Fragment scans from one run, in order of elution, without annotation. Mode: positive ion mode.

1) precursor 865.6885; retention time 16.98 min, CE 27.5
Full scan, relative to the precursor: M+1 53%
```
picco 81.0699: 42
picco 91.9495: 128
picco 273.1849: 69
picco 291.1939: 170
picco 350.0462: 53
picco 399.1478: 52
picco 492.4035: 66
picco 575.5014: 65
picco 576.7509: 55
picco 585.4474: 179
picco 609.4498: 217
picco 865.6908: 1000
```

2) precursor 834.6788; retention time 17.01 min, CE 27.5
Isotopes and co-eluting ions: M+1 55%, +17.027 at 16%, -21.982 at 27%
```
picco 91.9485: 12
picco 91.9545: 8
picco 184.0739: 29
picco 834.6820: 1000
```

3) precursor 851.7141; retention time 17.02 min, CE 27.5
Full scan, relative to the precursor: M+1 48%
```
picco 67.0546: 441
picco 69.0703: 428
picco 71.0861: 704
picco 81.0704: 789
picco 83.0859: 361
picco 85.1017: 368
picco 91.9495: 1000
picco 93.0704: 416
picco 95.0861: 693
picco 97.1019: 345
picco 109.1017: 460
picco 121.1014: 347
picco 123.1172: 428
picco 184.0741: 372
picco 339.2910: 352
picco 386.9456: 323
picco 500.9719: 349
picco 535.0231: 376
picco 595.4769: 411
picco 605.4707: 391
```

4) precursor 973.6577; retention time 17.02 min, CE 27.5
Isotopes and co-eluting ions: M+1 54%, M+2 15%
```
picco 86.0966: 165
picco 91.9492: 215
picco 91.9546: 199
picco 146.9822: 116
picco 407.7948: 101
picco 654.6160: 1000
picco 717.2460: 132
picco 778.6110: 649
```

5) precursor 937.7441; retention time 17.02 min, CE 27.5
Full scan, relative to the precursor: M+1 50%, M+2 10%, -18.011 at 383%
```
picco 91.9528: 297
picco 319.8207: 138
picco 337.2396: 190
picco 655.4969: 162
picco 937.7465: 1000
```

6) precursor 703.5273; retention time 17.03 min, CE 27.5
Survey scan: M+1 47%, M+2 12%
```
picco 91.9535: 1000
picco 92.8931: 364
picco 97.8850: 372
picco 103.0003: 396
picco 184.0732: 579
picco 628.7784: 484
picco 645.5877: 518
```

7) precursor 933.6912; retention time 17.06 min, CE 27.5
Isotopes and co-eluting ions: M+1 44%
```
picco 91.9483: 926
picco 91.9543: 1000
picco 131.8253: 545
picco 884.8716: 495
```

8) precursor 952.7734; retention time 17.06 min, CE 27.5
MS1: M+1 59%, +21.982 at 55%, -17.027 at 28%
```
picco 91.9504: 1000
picco 167.8093: 321
picco 199.9098: 334
picco 353.9766: 341
picco 779.4952: 386
picco 779.6353: 512
picco 832.4823: 359
```

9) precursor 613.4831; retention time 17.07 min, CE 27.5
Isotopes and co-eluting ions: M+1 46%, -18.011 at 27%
```
picco 52.2453: 349
picco 63.5275: 325
picco 77.3484: 323
picco 77.9776: 364
picco 91.9501: 1000
picco 93.3015: 372
picco 111.7262: 416
picco 179.1437: 870
picco 261.4152: 461
```

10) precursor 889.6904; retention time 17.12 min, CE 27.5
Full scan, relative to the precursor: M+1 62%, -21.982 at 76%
```
picco 91.9523: 601
picco 92.8607: 133
picco 155.9491: 140
picco 176.9178: 133
picco 182.9164: 156
picco 317.2104: 329
picco 507.9269: 145
picco 633.5762: 154
picco 778.5922: 145
picco 889.6899: 1000
```

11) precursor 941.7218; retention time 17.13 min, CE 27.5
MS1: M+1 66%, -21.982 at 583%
```
picco 91.9489: 375
picco 91.9547: 375
picco 135.8859: 293
picco 228.2123: 268
picco 250.2275: 244
picco 311.2078: 277
picco 358.1133: 303
picco 667.5906: 322
picco 941.7195: 1000
```

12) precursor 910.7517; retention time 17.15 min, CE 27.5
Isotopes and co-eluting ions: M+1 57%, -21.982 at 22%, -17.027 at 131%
```
picco 67.0546: 567
picco 69.0701: 474
picco 71.0857: 307
picco 81.0703: 1000
picco 83.0859: 360
picco 91.9523: 864
picco 93.0704: 571
picco 95.0861: 717
picco 99.0811: 412
picco 105.0703: 309
picco 107.0859: 404
picco 109.1016: 526
picco 121.1017: 655
picco 135.1176: 643
picco 147.1166: 547
picco 161.1329: 285
picco 163.1475: 289
picco 277.2170: 469
picco 279.2336: 356
picco 350.7845: 275
picco 394.7435: 273
picco 439.5226: 306
picco 443.7125: 283
picco 591.0805: 297
picco 596.7530: 329
picco 597.4957: 409
picco 613.4865: 356
picco 783.0463: 342
```

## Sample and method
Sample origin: Mus musculus
MS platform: Thermo Q Exactive Orbitrap
Study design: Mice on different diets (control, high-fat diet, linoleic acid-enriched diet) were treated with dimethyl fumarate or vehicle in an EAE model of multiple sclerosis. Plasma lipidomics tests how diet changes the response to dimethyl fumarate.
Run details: medium: control diet; material: blood plasma; treatment: dimethyl fumarate; chromatography: Reversed phase; Thermo Acclaim C30 (150 x 2.1mm,3um); sample source: Plasma
Dataset: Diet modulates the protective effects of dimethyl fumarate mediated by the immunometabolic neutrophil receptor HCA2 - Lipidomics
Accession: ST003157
